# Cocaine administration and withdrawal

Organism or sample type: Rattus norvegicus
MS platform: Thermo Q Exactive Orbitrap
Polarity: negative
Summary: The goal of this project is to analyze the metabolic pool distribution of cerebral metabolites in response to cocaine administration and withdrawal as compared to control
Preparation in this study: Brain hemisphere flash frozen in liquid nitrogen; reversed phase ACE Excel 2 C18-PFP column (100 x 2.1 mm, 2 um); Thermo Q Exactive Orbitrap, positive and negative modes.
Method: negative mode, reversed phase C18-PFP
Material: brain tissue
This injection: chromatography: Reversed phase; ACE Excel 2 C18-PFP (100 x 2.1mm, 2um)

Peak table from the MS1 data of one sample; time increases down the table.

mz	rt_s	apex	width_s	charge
613.4	317	7.8e3	1	-
169.1	317	6.9e3	3	-
665.3	317	6.2e3	3	-
269.3	317	3.8e4	2	-
372.9	317	2.8e4	4	1
929.0	317	2.7e4	3	1
635.0	317	2.0e4	1	-
902.6	317	1.4e4	2	-
307.3	317	1.3e4	2	-
802.5	317	1.2e4	3	-
221.0	317	1.1e4	1	-
866.7	317	1.0e4	2	-
491.0	317	1.0e4	2	-
885.2	317	9.2e3	4	-
716.8	317	8.2e3	2	-
727.8	317	7.6e3	2	-
712.3	317	6.8e3	2	-
489.4	317	6.5e3	3	-
674.7	317	2.6e4	2	-
640.5	317	1.6e4	4	-
681.6	317	1.4e4	3	-
416.2	317	1.0e4	5	-
856.3	317	9.7e3	4	-
762.9	317	6.9e3	4	-
405.6	317	5.5e3	2	-
425.3	318	3.1e4	2	-
904.4	318	2.5e4	6	-
419.3	318	2.0e4	2	-
298.3	318	2.0e4	3	-
906.0	318	1.7e4	2	-
637.3	318	1.7e4	4	1
871.2	318	1.2e4	5	-
852.4	318	1.1e4	5	-
242.2	318	5.9e3	5	-
471.2	318	3.0e4	1	-
615.1	318	2.8e4	3	-
658.7	318	2.5e4	3	-
629.4	318	1.3e4	2	-
456.3	318	1.2e4	2	-
450.4	318	1.2e4	1	-
722.8	318	1.2e4	2	-
427.3	318	1.0e4	3	-
560.6	318	9.7e3	4	-
173.0	318	9.2e3	2	-
941.9	318	7.8e3	3	-
389.3	318	7.0e3	4	-
349.2	318	6.7e3	7	-
385.2	318	2.9e4	4	-
516.2	318	2.2e4	1	-
558.5	318	2.0e4	4	-
365.3	318	1.9e4	1	-
393.3	318	1.6e4	3	-
673.3	318	1.6e4	5	-
143.1	318	1.3e4	2	-
260.1	318	1.1e4	2	-
467.3	318	1.0e4	5	-
138.0	318	8.7e3	3	-
667.7	318	6.2e3	2	-
938.9	319	3.9e4	5	-
339.4	319	3.6e4	2	-
893.7	319	3.2e4	2	-
289.3	319	3.2e4	3	-
648.8	319	3.1e4	2	-
646.6	319	3.0e4	2	-
566.4	319	2.4e4	2	-
649.6	319	2.3e4	1	-
400.8	319	2.3e4	2	-
369.2	319	1.8e4	2	-
320.3	319	1.6e4	1	-
121.1	319	1.3e4	3	-
392.5	319	1.2e4	3	-
394.1	319	1.2e4	2	-
358.2	319	1.1e4	3	-
829.4	319	9.9e3	4	-
746.4	319	2.9e4	2	-
647.7	319	2.6e4	3	-
359.4	319	2.4e4	2	-
627.4	319	2.0e4	3	-
408.4	319	1.8e4	2	-
973.3	319	1.3e4	3	-
502.6	319	1.3e4	4	-
468.3	319	8.0e3	3	-
409.5	320	3.4e4	3	-
447.4	320	3.3e4	2	-
542.8	320	2.3e4	3	-
680.4	320	2.0e4	5	-
650.7	320	1.6e4	2	-
429.1	320	1.4e4	3	-
943.4	320	1.1e4	4	-
727.2	320	6.8e3	4	-
519.1	320	3.7e4	3	-
415.0	320	2.9e4	3	-
367.2	320	2.8e4	3	-
465.0	320	2.8e4	3	-
360.2	320	2.3e4	4	-
129.1	320	2.1e4	4	-
678.4	320	2.1e4	3	1
157.2	320	2.0e4	2	-
290.3	320	1.8e4	2	-
707.9	320	1.4e4	3	-
184.1	320	3.4e4	2	-
352.2	320	3.0e4	2	-
950.0	320	2.8e4	4	-
944.4	320	2.5e4	5	-
791.3	320	1.5e4	3	-
781.3	320	1.3e4	2	-
490.0	320	8.5e3	4	-
533.4	321	3.7e4	3	-
939.5	321	3.2e4	5	-
738.5	321	3.0e4	4	-
337.3	321	3.0e4	3	-
715.7	321	2.9e4	3	-
171.2	321	2.2e4	2	-
493.6	321	2.0e4	5	-
641.4	321	2.0e4	3	-
287.1	321	1.5e4	2	-
955.1	321	9.9e3	3	-
700.4	321	3.4e4	7	-
945.2	321	2.8e4	5	-
405.4	321	2.7e4	2	-
921.5	321	1.9e4	3	-
880.3	321	1.8e4	3	-
407.3	321	1.6e4	3	-
811.0	321	1.5e4	5	-
675.8	321	1.3e4	1	-
890.4	322	1.9e4	7	-
633.0	322	3.8e4	1	-
929.5	322	3.4e4	3	-
748.8	322	3.4e4	3	-
334.3	322	1.7e4	3	-
423.2	322	1.6e4	3	-
399.1	323	2.6e4	3	-
673.7	323	2.4e4	2	-
678.5	323	2.3e4	3	-
711.2	323	2.0e4	2	-
513.3	323	1.9e4	3	-
475.5	323	1.8e4	3	-
350.3	323	1.6e4	2	-
813.0	323	1.5e4	4	-
161.1	323	1.5e4	5	-
732.1	323	9.8e3	2	-
145.2	323	8.0e3	3	-
362.6	323	7.7e3	2	-
259.4	323	5.9e3	3	-
433.3	323	3.3e4	3	-
401.0	323	2.7e4	2	-
185.1	323	2.3e4	3	-
916.7	323	2.0e4	2	-
470.4	323	1.8e4	3	-
712.6	323	1.8e4	3	-
451.3	323	1.7e4	2	-
941.6	323	1.7e4	3	-
371.4	323	6.7e3	3	-
625.0	324	3.9e4	2	-
750.6	324	3.6e4	3	-
377.1	324	2.3e4	2	-
896.2	324	2.2e4	2	-
838.8	324	2.1e4	3	-
321.4	324	1.6e4	3	-
89.0	324	1.6e4	6	-
479.5	324	1.5e4	2	-
732.7	324	1.4e4	3	-
484.4	324	1.2e4	2	-
123.0	324	1.1e4	3	-
101.1	324	1.1e4	3	-
173.0	324	8.0e3	3	-
803.6	324	3.1e4	1	-
313.2	324	2.5e4	3	-
357.2	324	2.1e4	3	-
199.1	324	2.0e4	6	-
203.2	324	1.4e4	4	-
143.1	324	1.4e4	3	-
404.4	324	1.3e4	4	-
864.5	324	1.2e4	3	-
322.3	324	1.2e4	2	-
828.5	324	1.2e4	2	-
472.4	324	3.6e4	2	-
661.7	324	3.4e4	4	-
883.9	324	3.1e4	3	1
675.7	324	3.0e4	2	-
919.1	324	2.3e4	3	-
392.9	324	2.0e4	3	-
972.3	324	1.7e4	3	-
397.4	324	1.5e4	4	-
984.6	324	1.2e4	3	-
731.5	324	1.0e4	3	-
374.6	325	2.4e4	3	-
636.5	325	2.4e4	2	-
701.7	325	1.9e4	3	-
681.6	325	1.7e4	3	-
452.3	325	9.2e3	4	-
319.5	325	1.5e4	3	-
93.0	325	6.7e3	3	-
318.6	325	3.4e4	3	-
718.7	325	3.4e4	2	-
682.4	325	3.3e4	5	-
814.3	325	2.9e4	3	-
580.2	325	2.9e4	2	-
792.5	325	2.5e4	6	-
299.4	325	2.2e4	2	-
